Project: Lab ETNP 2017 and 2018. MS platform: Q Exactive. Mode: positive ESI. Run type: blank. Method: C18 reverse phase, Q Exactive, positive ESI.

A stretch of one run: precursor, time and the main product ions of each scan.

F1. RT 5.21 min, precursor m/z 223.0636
223.0634 999
149.0236 411
207.0317 111
199.9968 90
177.1268 82
176.9805 77
91.0574 71
205.1222 71
177.0545 64
112.9672 55
193.0521 51
79.9703 46

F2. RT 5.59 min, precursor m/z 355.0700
91.0574 999
285.0096 781
355.0702 578
268.9783 251
303.0206 153
114.0734 71
82.9451 67
90.9768 58
266.9987 53
308.8976 35
113.0515 28
93.0367 28
107.0852 27
124.1327 23

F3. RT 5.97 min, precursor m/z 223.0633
223.0636 999
164.0817 126
207.0324 113
209.0111 94
149.0234 77
91.0574 72
135.1163 41
81.0707 32

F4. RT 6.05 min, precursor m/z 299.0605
299.0619 999
283.0307 129
204.8286 32
286.0302 31
189.1653 30

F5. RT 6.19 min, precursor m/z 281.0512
281.0527 999
266.9997 898
174.8547 570
265.0173 518
91.0572 497
212.0917 469
135.1173 420
120.8880 403

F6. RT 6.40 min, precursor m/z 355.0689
91.0574 999
285.0097 752
355.0700 535
268.9783 204
303.0202 161
114.0733 88
93.0368 34
75.0263 25
266.9997 20

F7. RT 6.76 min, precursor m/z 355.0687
91.0574 999
285.0098 694
355.0702 689
268.9785 220
303.0201 185
114.0733 96
82.9449 70
90.9766 70
158.9641 39
190.0783 30
93.0372 30
188.2142 26
99.9457 26

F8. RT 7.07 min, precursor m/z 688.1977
355.0699 999
359.0284 767
299.0614 718
91.0573 695
285.0100 550
429.0883 318
223.0639 310
225.0426 207
167.0554 197
371.1022 151
373.0816 136
281.0512 114
342.9951 97
303.0229 76
268.9780 65
283.0281 61
344.9771 60
297.0810 58

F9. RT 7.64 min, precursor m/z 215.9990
87.9770 999
173.9886 587
175.0976 180
134.0715 127
114.0912 65
174.0893 38
97.0760 36
176.1059 36
107.0605 34
173.0817 20
